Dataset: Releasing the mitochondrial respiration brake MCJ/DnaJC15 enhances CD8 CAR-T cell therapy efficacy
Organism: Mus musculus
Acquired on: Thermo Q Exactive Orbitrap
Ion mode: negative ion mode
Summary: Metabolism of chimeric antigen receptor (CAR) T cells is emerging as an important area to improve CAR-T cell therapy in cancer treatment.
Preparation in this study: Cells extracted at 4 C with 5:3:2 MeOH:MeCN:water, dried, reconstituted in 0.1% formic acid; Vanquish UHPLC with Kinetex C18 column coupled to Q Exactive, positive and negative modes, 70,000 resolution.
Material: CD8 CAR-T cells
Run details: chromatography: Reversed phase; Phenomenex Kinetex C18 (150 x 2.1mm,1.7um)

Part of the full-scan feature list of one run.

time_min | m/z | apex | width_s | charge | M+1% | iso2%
2.02 | 694.430 | 3.3e5 | 16 | - | - | -
2.02 | 471.352 | 2.9e5 | 10 | - | - | -
2.02 | 718.430 | 2.3e5 | 11 | - | - | -
2.02 | 906.534 | 1.9e5 | 10 | - | - | -
2.02 | 425.258 | 1.9e5 | 2 | - | - | -
2.02 | 351.221 | 1.9e5 | 3 | - | - | -
2.02 | 748.569 | 1.8e5 | 11 | - | - | -
2.02 | 141.092 | 1.5e5 | 4 | - | - | -
2.02 | 746.425 | 1.4e5 | 15 | - | - | -
2.02 | 573.328 | 1.3e5 | 3 | - | - | -
2.02 | 706.430 | 1.3e5 | 9 | - | - | -
2.02 | 836.508 | 1.2e5 | 14 | - | - | -
2.02 | 221.155 | 4.0e5 | 3 | - | - | -
2.02 | 906.565 | 2.7e5 | 15 | 1 | 37 | -
2.02 | 329.153 | 2.3e5 | 3 | - | - | -
2.02 | 696.410 | 1.8e5 | 13 | - | - | -
2.02 | 830.592 | 1.5e5 | 19 | - | - | -
2.02 | 732.446 | 1.5e5 | 14 | - | - | -
2.02 | 705.418 | 1.2e5 | 13 | - | - | -
2.02 | 662.331 | 9.9e4 | 2 | - | - | -
2.03 | 269.176 | 4.1e5 | 5 | - | - | -
2.03 | 708.410 | 3.8e5 | 14 | - | - | -
2.03 | 720.410 | 2.5e5 | 11 | - | - | -
2.03 | 745.450 | 2.4e5 | 15 | - | - | -
2.03 | 762.585 | 2.2e5 | 9 | - | - | -
2.03 | 313.202 | 1.7e5 | 14 | - | - | -
2.03 | 602.346 | 1.3e5 | 9 | - | - | -
2.03 | 726.420 | 1.1e5 | 6 | - | - | -
2.03 | 750.420 | 1.0e5 | 2 | - | - | -
2.03 | 702.399 | 9.1e4 | 4 | - | - | -
2.03 | 257.176 | 6.3e5 | 5 | 1 | 15 | -
2.03 | 415.234 | 3.3e5 | 9 | - | - | -
2.03 | 578.347 | 2.6e5 | 10 | - | - | -
2.03 | 922.530 | 2.1e5 | 8 | 1 | 53 | -
2.03 | 690.399 | 2.1e5 | 13 | - | - | -
2.03 | 898.545 | 2.0e5 | 14 | - | - | -
2.03 | 929.559 | 1.7e5 | 15 | - | - | -
2.03 | 762.420 | 1.6e5 | 8 | - | - | -
2.03 | 937.549 | 1.5e5 | 10 | - | - | -
2.03 | 776.435 | 1.5e5 | 8 | - | - | -
2.03 | 686.404 | 1.4e5 | 12 | - | - | -
2.03 | 179.108 | 1.3e5 | 6 | - | - | -
2.03 | 389.325 | 1.3e5 | 3 | - | - | -
2.03 | 161.046 | 1.1e5 | 13 | - | - | -
2.03 | 648.352 | 9.5e4 | 5 | - | - | -
2.04 | 758.462 | 5.7e5 | 14 | 1 | 42 | -
2.04 | 680.415 | 5.7e5 | 15 | 1 | 39 | -
2.04 | 747.566 | 3.7e5 | 14 | - | - | -
2.04 | 419.229 | 2.9e5 | 12 | - | - | -
2.04 | 874.544 | 2.7e5 | 15 | - | - | -
2.04 | 706.394 | 2.5e5 | 12 | - | - | -
2.04 | 356.172 | 2.4e5 | 3 | - | - | -
2.04 | 844.534 | 2.0e5 | 14 | - | - | -
2.04 | 625.356 | 1.8e5 | 18 | - | - | -
2.04 | 679.402 | 1.7e5 | 15 | - | - | -
2.04 | 439.273 | 1.6e5 | 2 | - | - | -
2.04 | 520.305 | 1.6e5 | 9 | - | - | -
2.04 | 576.331 | 1.4e5 | 14 | - | - | -
2.04 | 359.244 | 1.3e5 | 6 | - | - | -
2.04 | 819.595 | 1.3e5 | 15 | - | - | -
2.04 | 640.374 | 1.3e5 | 11 | - | - | -
2.04 | 718.394 | 1.3e5 | 5 | - | - | -
2.04 | 608.357 | 1.3e5 | 5 | - | - | -
2.04 | 634.373 | 1.3e5 | 13 | - | - | -
2.04 | 331.249 | 1.2e5 | 6 | - | - | -
2.04 | 404.201 | 1.2e5 | 1 | - | - | -
2.04 | 359.262 | 1.2e5 | 3 | - | - | -
2.04 | 698.440 | 1.1e5 | 14 | - | - | -
2.04 | 888.524 | 1.1e5 | 2 | - | - | -
2.04 | 343.249 | 1.1e5 | 4 | - | - | -
2.04 | 354.203 | 1.0e5 | 2 | - | - | -
2.04 | 270.207 | 9.9e4 | 2 | - | - | -
2.04 | 666.399 | 5.7e5 | 15 | - | - | -
2.04 | 401.302 | 5.5e5 | 3 | - | - | -
2.04 | 343.213 | 5.3e5 | 5 | - | - | -
2.04 | 784.514 | 4.5e5 | 13 | 1 | 51 | -
2.04 | 291.160 | 4.1e5 | 4 | - | - | -
2.04 | 282.252 | 3.6e5 | 13 | - | - | -
2.04 | 650.367 | 3.4e5 | 13 | - | - | -
2.04 | 713.375 | 3.2e5 | 3 | - | - | -
2.04 | 759.501 | 2.9e5 | 12 | - | - | -
2.04 | 327.218 | 2.5e5 | 10 | - | - | -
2.04 | 564.331 | 2.3e5 | 20 | - | - | -
2.04 | 836.544 | 2.0e5 | 9 | - | - | -
2.04 | 489.279 | 1.7e5 | 2 | - | - | -
2.04 | 443.229 | 1.7e5 | 13 | - | - | -
2.04 | 399.239 | 1.4e5 | 10 | - | - | -
2.04 | 167.108 | 1.4e5 | 14 | - | - | -
2.04 | 724.404 | 1.4e5 | 15 | - | - | -
2.04 | 159.066 | 1.4e5 | 5 | - | - | -
2.04 | 412.171 | 1.4e5 | 4 | - | - | -
2.04 | 812.539 | 1.3e5 | 9 | - | - | -
2.04 | 748.441 | 1.2e5 | 11 | - | - | -
2.04 | 297.243 | 1.1e5 | 2 | - | - | -
2.04 | 447.260 | 1.0e5 | 4 | - | - | -
2.04 | 546.320 | 1.0e5 | 8 | - | - | -
2.05 | 235.170 | 3.6e5 | 4 | - | - | -
2.05 | 387.286 | 3.5e5 | 3 | - | - | -
2.05 | 928.556 | 3.2e5 | 15 | - | - | -
2.05 | 920.550 | 2.3e5 | 15 | - | - | -
2.05 | 915.543 | 2.0e5 | 11 | - | - | -
2.05 | 736.441 | 1.5e5 | 12 | - | - | -
2.05 | 712.404 | 1.4e5 | 12 | - | - | -
2.05 | 748.404 | 1.2e5 | 5 | - | - | -
2.05 | 273.207 | 1.1e5 | 4 | - | - | -
2.05 | 431.265 | 7.7e4 | 2 | - | - | -
2.05 | 804.576 | 2.4e5 | 19 | - | - | -
2.05 | 461.276 | 1.4e5 | 9 | - | - | -
2.05 | 74.025 | 1.1e5 | 2 | - | - | -
2.05 | 111.045 | 1.1e5 | 7 | - | - | -
2.05 | 918.535 | 9.1e4 | 2 | - | - | -
2.05 | 773.432 | 8.2e4 | 3 | - | - | -
2.06 | 916.556 | 2.4e5 | 14 | - | - | -
2.06 | 896.529 | 2.1e5 | 16 | - | - | -
2.06 | 832.514 | 1.5e5 | 11 | - | - | -
2.06 | 299.044 | 1.2e5 | 4 | - | - | -
2.06 | 668.378 | 9.8e4 | 2 | - | - | -
2.06 | 429.180 | 5.5e5 | 16 | 1 | 21 | -
2.06 | 209.118 | 4.6e5 | 16 | - | - | -
2.06 | 811.533 | 4.3e5 | 11 | - | - | -
2.06 | 761.581 | 4.0e5 | 15 | - | - | -
2.06 | 708.446 | 3.0e5 | 13 | 1 | 39 | -
2.06 | 914.540 | 2.7e5 | 15 | - | - | -
2.06 | 782.498 | 2.3e5 | 12 | - | - | -
2.06 | 812.508 | 1.9e5 | 15 | - | - | -
2.06 | 803.564 | 1.7e5 | 17 | - | - | -
2.06 | 215.051 | 1.4e5 | 3 | - | - | -
2.06 | 837.548 | 1.3e5 | 8 | - | - | -
2.06 | 710.425 | 1.3e5 | 12 | - | - | -
2.06 | 339.218 | 1.0e5 | 3 | - | - | -
2.06 | 295.155 | 2.8e5 | 5 | - | - | -
2.06 | 389.292 | 2.2e5 | 6 | - | - | -
2.06 | 817.579 | 2.2e5 | 13 | - | - | -
2.06 | 692.414 | 1.2e5 | 6 | - | - | -
2.06 | 918.569 | 9.5e4 | 1 | - | - | -
2.06 | 219.088 | 9.4e4 | 8 | - | - | -
2.06 | 151.076 | 8.9e4 | 2 | - | - | -
2.07 | 179.071 | 1.9e5 | 3 | - | - | -
2.07 | 868.533 | 1.0e5 | 2 | - | - | -
2.07 | 166.051 | 3.6e5 | 3 | - | - | -
2.07 | 761.517 | 2.3e5 | 11 | - | - | -
2.07 | 931.574 | 1.6e5 | 15 | - | - | -
2.07 | 921.554 | 1.3e5 | 11 | - | - | -
2.08 | 910.545 | 2.9e5 | 12 | - | - | -
2.08 | 421.263 | 2.5e5 | 16 | - | - | -
2.08 | 936.545 | 2.4e5 | 15 | - | - | -
2.08 | 902.540 | 1.4e5 | 17 | 1 | 64 | -
2.08 | 622.373 | 1.4e5 | 15 | - | - | -
2.08 | 620.357 | 1.3e5 | 14 | - | - | -
2.08 | 830.519 | 1.3e5 | 14 | - | - | -
2.08 | 805.579 | 1.2e5 | 16 | - | - | -
2.08 | 358.122 | 1.1e5 | 3 | - | - | -
2.08 | 461.182 | 8.9e4 | 1 | - | - | -
2.08 | 326.188 | 8.2e4 | 1 | - | - | -
2.08 | 446.170 | 5.2e5 | 19 | - | - | -
2.08 | 802.560 | 3.5e5 | 15 | - | - | -
2.08 | 191.108 | 3.3e5 | 8 | - | - | -
2.08 | 297.047 | 2.2e5 | 4 | - | - | -
2.08 | 734.425 | 1.8e5 | 14 | - | - | -
2.08 | 889.563 | 1.8e5 | 17 | 1 | 55 | -
2.08 | 375.280 | 1.7e5 | 2 | - | - | -
2.08 | 477.271 | 1.6e5 | 14 | - | - | -
2.08 | 401.255 | 1.5e5 | 9 | - | - | -
2.08 | 913.564 | 1.4e5 | 16 | - | - | -
2.08 | 845.610 | 1.4e5 | 4 | - | - | -
2.08 | 842.591 | 1.4e5 | 3 | - | - | -
2.08 | 489.270 | 1.2e5 | 4 | - | - | -
2.08 | 845.538 | 1.2e5 | 7 | - | - | -
2.08 | 315.218 | 1.1e5 | 2 | - | - | -
2.08 | 738.421 | 1.0e5 | 2 | - | - | -
2.08 | 636.388 | 1.0e5 | 5 | - | - | -
2.08 | 810.492 | 9.4e4 | 3 | - | - | -
2.09 | 281.176 | 1.8e5 | 3 | - | - | -
2.09 | 154.096 | 8.6e4 | 2 | - | - | -
2.09 | 241.057 | 1.4e5 | 5 | - | - | -
2.09 | 359.262 | 1.2e5 | 5 | - | - | -
2.09 | 125.097 | 1.2e5 | 4 | - | - | -
2.09 | 160.038 | 8.2e4 | 4 | - | - | -
2.10 | 760.514 | 4.7e5 | 12 | - | - | -
2.10 | 375.309 | 1.8e5 | 3 | - | - | -
2.10 | 607.440 | 1.5e5 | 4 | - | - | -
2.10 | 831.595 | 8.4e4 | 3 | - | - | -
2.10 | 224.166 | 1.9e5 | 2 | - | - | -
2.10 | 405.249 | 1.3e5 | 3 | - | - | -
2.11 | 223.028 | 4.3e5 | 5 | - | - | -
2.11 | 405.268 | 2.7e5 | 19 | - | - | -
2.11 | 311.117 | 2.6e5 | 11 | - | - | -
2.11 | 635.471 | 2.0e5 | 4 | - | - | -
2.11 | 240.059 | 2.0e5 | 5 | - | - | -
2.11 | 251.165 | 1.7e5 | 6 | - | - | -
2.11 | 771.501 | 1.6e5 | 19 | - | - | -
2.11 | 391.234 | 1.4e5 | 7 | - | - | -
2.11 | 473.403 | 1.3e5 | 2 | - | - | -
2.11 | 445.187 | 1.3e5 | 2 | - | - | -
2.11 | 813.511 | 9.4e4 | 2 | - | - | -
2.11 | 135.971 | 8.5e4 | 2 | - | - | -
2.11 | 816.539 | 8.2e4 | 2 | - | - | -
2.11 | 911.548 | 1.6e5 | 13 | - | - | -
2.11 | 899.548 | 1.0e5 | 12 | - | - | -
2.11 | 604.362 | 9.1e4 | 5 | - | - | -
2.11 | 163.076 | 8.8e4 | 3 | - | - | -
2.12 | 559.440 | 4.7e5 | 3 | - | - | -
2.12 | 287.223 | 4.4e5 | 3 | 1 | 24 | -
2.12 | 788.537 | 1.7e5 | 15 | - | - | -
2.12 | 259.137 | 1.7e5 | 3 | - | - | -
2.12 | 783.501 | 1.4e5 | 11 | - | - | -
2.12 | 838.523 | 1.3e5 | 9 | - | - | -
2.12 | 742.539 | 1.1e5 | 5 | - | - | -
2.12 | 223.134 | 3.3e5 | 4 | - | - | -
2.12 | 888.558 | 3.2e5 | 12 | - | - | -
2.12 | 818.592 | 2.8e5 | 13 | - | - | -
2.12 | 212.075 | 2.7e5 | 3 | - | - | -
2.12 | 179.108 | 1.4e5 | 4 | - | - | -
2.12 | 880.556 | 1.3e5 | 8 | - | - | -
2.12 | 245.121 | 9.3e4 | 2 | - | - | -
2.12 | 885.549 | 9.0e4 | 2 | - | - | -
2.12 | 317.161 | 8.8e4 | 3 | - | - | -
2.12 | 642.363 | 7.3e4 | 1 | - | - | -
2.12 | 399.275 | 6.3e4 | 2 | - | - | -
2.13 | 195.139 | 5.1e5 | 3 | - | - | -
2.13 | 395.244 | 4.6e5 | 3 | 1 | 29 | -
2.13 | 873.533 | 4.3e5 | 17 | - | - | -
2.13 | 383.175 | 3.8e5 | 15 | - | - | -
2.13 | 930.571 | 3.0e5 | 16 | - | - | -
2.13 | 375.308 | 1.8e5 | 2 | - | - | -
2.13 | 918.537 | 8.2e4 | 2 | - | - | -
2.13 | 180.067 | 4.4e5 | 3 | - | - | -
2.13 | 298.174 | 1.7e5 | 3 | - | - | -
2.13 | 776.436 | 1.5e5 | 5 | - | - | -
2.13 | 253.051 | 8.4e4 | 2 | - | - | -
2.13 | 259.119 | 8.3e4 | 7 | - | - | -
2.13 | 457.281 | 7.4e4 | 4 | - | - | -
2.14 | 770.498 | 3.6e5 | 14 | - | - | -
2.14 | 808.514 | 3.0e5 | 12 | 1 | 49 | -
2.14 | 790.503 | 2.5e5 | 10 | 1 | 57 | -
2.14 | 560.443 | 1.9e5 | 3 | - | - | -
2.14 | 247.134 | 1.9e5 | 7 | - | - | -
2.14 | 845.611 | 1.1e5 | 1 | - | - | -
2.14 | 241.108 | 1.0e5 | 2 | - | - | -
2.14 | 342.237 | 9.3e4 | 2 | - | - | -
2.14 | 373.278 | 8.6e4 | 3 | - | - | -
2.14 | 447.172 | 8.5e4 | 5 | - | - | -
2.14 | 357.123 | 5.1e5 | 15 | - | - | -
2.14 | 887.548 | 5.0e5 | 16 | - | - | -
2.14 | 816.576 | 4.4e5 | 17 | - | - | -
2.14 | 535.349 | 2.6e5 | 4 | - | - | -
2.14 | 375.308 | 2.5e5 | 4 | - | - | -
2.14 | 455.267 | 1.5e5 | 13 | - | - | -
2.14 | 219.103 | 1.5e5 | 2 | - | - | -
2.14 | 235.170 | 1.4e5 | 3 | - | - | -
2.14 | 385.260 | 1.4e5 | 6 | - | - | -
2.14 | 295.191 | 1.2e5 | 7 | - | - | -
2.14 | 445.200 | 1.1e5 | 2 | - | - | -
2.14 | 654.390 | 1.1e5 | 4 | - | - | -
2.14 | 403.270 | 9.5e4 | 2 | - | - | -
2.14 | 914.572 | 8.7e4 | 8 | - | - | -
2.14 | 367.249 | 8.5e4 | 4 | - | - | -
2.15 | 325.079 | 6.0e5 | 4 | - | - | -
2.15 | 410.222 | 5.1e5 | 3 | 1 | 20 | 35
2.15 | 297.207 | 2.3e5 | 5 | - | - | -
2.15 | 366.163 | 2.1e5 | 10 | - | - | -
2.15 | 431.184 | 1.3e5 | 2 | - | - | -
2.15 | 329.197 | 8.9e4 | 1 | - | - | -
2.15 | 489.147 | 7.0e4 | 2 | - | - | -
2.15 | 331.249 | 6.9e4 | 2 | - | - | -
2.15 | 341.233 | 3.5e5 | 3 | - | - | -
2.15 | 443.196 | 2.5e5 | 15 | - | - | -
2.15 | 357.228 | 2.1e5 | 5 | - | - | -
2.15 | 222.077 | 2.0e5 | 2 | - | - | -
2.15 | 391.270 | 1.3e5 | 4 | - | - | -
2.15 | 810.492 | 1.2e5 | 2 | - | - | -
2.15 | 854.519 | 1.0e5 | 5 | - | - | -
2.15 | 417.250 | 9.3e4 | 2 | - | - | -
2.15 | 373.223 | 8.0e4 | 4 | - | - | -
2.15 | 598.370 | 6.4e4 | 2 | - | - | -
2.15 | 371.138 | 3.0e5 | 16 | - | - | -
2.15 | 459.202 | 2.9e5 | 3 | - | - | -
2.15 | 267.197 | 2.3e5 | 4 | - | - | -
2.15 | 897.533 | 1.6e5 | 16 | - | - | -
2.15 | 244.200 | 1.3e5 | 5 | - | - | -
2.15 | 814.523 | 1.0e5 | 7 | - | - | -
2.15 | 389.283 | 9.2e4 | 2 | - | - | -
2.15 | 222.121 | 8.3e4 | 2 | - | - | -
2.15 | 213.186 | 7.6e4 | 3 | - | - | -
2.16 | 917.559 | 1.5e5 | 15 | - | - | -
2.16 | 875.548 | 1.4e5 | 16 | - | - | -
2.16 | 326.078 | 1.1e5 | 3 | - | - | -
2.16 | 747.518 | 1.1e5 | 2 | - | - | -
2.16 | 473.218 | 4.5e5 | 3 | - | - | -
2.16 | 207.139 | 3.0e5 | 3 | - | - | -
2.16 | 167.144 | 1.3e5 | 3 | - | - | -
2.16 | 376.251 | 1.3e5 | 2 | - | - | -
2.16 | 762.420 | 8.3e4 | 2 | - | - | -
2.16 | 258.052 | 8.0e4 | 2 | - | - | -
2.17 | 415.270 | 1.8e5 | 4 | - | - | -
2.17 | 242.184 | 1.2e5 | 5 | - | - | -
2.17 | 181.123 | 9.2e4 | 4 | - | - | -
2.17 | 395.239 | 8.4e4 | 4 | - | - | -
2.17 | 405.286 | 8.0e4 | 2 | - | - | -
2.17 | 245.155 | 7.5e4 | 1 | - | - | -
2.17 | 273.134 | 7.0e4 | 2 | - | - | -
2.17 | 532.376 | 2.7e5 | 1 | - | - | -
2.17 | 912.561 | 2.5e5 | 16 | - | - | -
2.17 | 438.244 | 1.7e5 | 3 | - | - | -
2.17 | 263.165 | 1.7e5 | 8 | - | - | -
2.17 | 918.569 | 1.0e5 | 5 | - | - | -
2.18 | 249.150 | 2.9e5 | 6 | - | - | -
2.18 | 374.291 | 2.1e5 | 2 | - | - | -
2.18 | 97.328 | 1.9e5 | 5 | - | - | -
2.18 | 205.123 | 1.6e5 | 6 | - | - | -
2.18 | 748.528 | 1.3e5 | 5 | - | - | -
2.18 | 831.595 | 8.8e4 | 3 | - | - | -
2.18 | 301.238 | 6.3e4 | 2 | - | - | -
2.18 | 241.181 | 6.3e5 | 8 | - | - | -
2.18 | 243.160 | 6.0e5 | 3 | 1 | 14 | -
2.18 | 319.191 | 4.6e5 | 4 | - | - | -
2.18 | 299.223 | 3.4e5 | 3 | - | - | -
2.18 | 435.239 | 2.5e5 | 4 | - | - | -
2.18 | 367.161 | 2.2e5 | 17 | - | - | -
2.18 | 371.244 | 2.2e5 | 4 | - | - | -
2.18 | 169.123 | 2.0e5 | 5 | - | - | -
2.18 | 360.275 | 1.8e5 | 3 | - | - | -
2.18 | 844.607 | 1.8e5 | 20 | - | - | -
2.18 | 561.401 | 1.7e5 | 2 | - | - | -
2.18 | 212.137 | 1.7e5 | 3 | - | - | -
2.18 | 261.150 | 1.4e5 | 5 | - | - | -
2.18 | 950.560 | 1.3e5 | 15 | - | - | -
2.18 | 634.373 | 1.2e5 | 5 | - | - | -
2.18 | 401.255 | 1.2e5 | 5 | - | - | -
2.18 | 314.242 | 1.1e5 | 4 | - | - | -
2.18 | 748.441 | 1.0e5 | 3 | - | - | -
2.18 | 444.245 | 9.9e4 | 2 | - | - | -
2.18 | 199.170 | 9.0e4 | 2 | - | - | -
2.18 | 257.140 | 8.9e4 | 3 | - | - | -
2.18 | 141.019 | 7.1e4 | 3 | - | - | -
2.18 | 279.124 | 7.1e4 | 2 | - | - | -
2.19 | 194.082 | 4.6e5 | 4 | - | - | -
2.19 | 375.277 | 3.7e5 | 4 | - | - | -
2.19 | 253.181 | 3.6e5 | 4 | - | - | -
2.19 | 390.276 | 2.2e5 | 8 | - | - | -
2.19 | 361.278 | 1.9e5 | 9 | - | - | -
2.19 | 237.150 | 1.6e5 | 6 | - | - | -
2.19 | 522.391 | 1.3e5 | 8 | - | - | -
2.19 | 363.185 | 1.1e5 | 2 | - | - | -
2.19 | 907.533 | 1.1e5 | 5 | - | - | -
2.19 | 312.226 | 9.6e4 | 5 | - | - | -
2.19 | 408.269 | 8.8e4 | 5 | - | - | -
2.19 | 573.456 | 7.9e4 | 2 | - | - | -
2.19 | 303.160 | 1.5e5 | 10 | - | - | -
2.19 | 85.029 | 1.3e5 | 38 | - | - | -
2.19 | 287.150 | 8.9e4 | 2 | - | - | -
2.19 | 341.197 | 8.7e4 | 5 | - | - | -
2.19 | 377.273 | 7.7e4 | 2 | - | - | -
2.20 | 375.309 | 3.4e5 | 5 | - | - | -
2.20 | 279.160 | 1.5e5 | 3 | - | - | -
2.20 | 147.959 | 1.3e5 | 4 | - | - | -
2.20 | 329.161 | 9.9e4 | 3 | - | - | -
2.20 | 709.413 | 7.4e4 | 2 | - | - | -
2.20 | 339.236 | 2.5e5 | 16 | - | - | -
2.20 | 426.187 | 2.4e5 | 6 | - | - | -
2.20 | 585.492 | 2.4e5 | 2 | 1 | 39 | -
2.20 | 464.331 | 1.9e5 | 3 | - | - | -
2.20 | 435.278 | 1.5e5 | 10 | - | - | -
2.20 | 279.197 | 1.2e5 | 2 | - | - | -
2.20 | 489.425 | 1.1e5 | 1 | - | - | -
2.20 | 387.275 | 1.1e5 | 3 | - | - | -
2.20 | 528.178 | 8.6e4 | 1 | - | - | -
2.20 | 598.370 | 7.5e4 | 2 | - | - | -
2.20 | 149.061 | 6.8e4 | 2 | - | - | -
2.20 | 468.290 | 4.2e5 | 21 | - | - | -
2.20 | 375.277 | 3.8e5 | 1 | - | - | -
2.20 | 580.360 | 1.4e5 | 12 | - | - | -
2.20 | 757.438 | 1.4e5 | 2 | - | - | -
2.20 | 358.122 | 8.8e4 | 3 | - | - | -
2.20 | 267.160 | 7.9e4 | 1 | - | - | -
2.20 | 399.251 | 6.2e4 | 2 | - | - | -
2.21 | 265.144 | 3.7e5 | 13 | - | - | -
2.21 | 277.180 | 1.7e5 | 2 | - | - | -
2.21 | 254.140 | 1.5e5 | 2 | - | - | -
2.21 | 351.188 | 1.5e5 | 8 | - | - | -
2.21 | 501.220 | 1.2e5 | 4 | - | - | -
2.21 | 99.045 | 8.9e4 | 4 | - | - | -
2.21 | 463.292 | 8.8e4 | 2 | - | - | -
2.21 | 139.040 | 8.3e4 | 2 | - | - | -
2.21 | 257.212 | 5.1e5 | 7 | - | - | -
2.21 | 403.252 | 4.7e5 | 16 | - | - | -
2.21 | 488.895 | 2.5e5 | 2 | - | - | -
2.21 | 381.195 | 1.9e5 | 14 | - | - | -
2.21 | 253.145 | 1.9e5 | 3 | - | - | -
2.21 | 464.850 | 1.6e5 | 2 | - | - | -
2.21 | 309.207 | 1.3e5 | 11 | - | - | -
2.21 | 387.294 | 1.1e5 | 21 | - | - | -
2.21 | 282.928 | 8.2e4 | 2 | - | - | -
2.21 | 547.422 | 7.5e4 | 2 | - | - | -
2.21 | 389.255 | 7.3e4 | 3 | - | - | -
2.22 | 476.876 | 4.6e5 | 2 | - | - | -
2.22 | 193.123 | 3.8e5 | 3 | - | - | -
2.22 | 432.868 | 3.3e5 | 2 | - | - | -
2.22 | 472.882 | 2.9e5 | 2 | - | - | -
2.22 | 195.139 | 1.1e5 | 5 | - | - | -
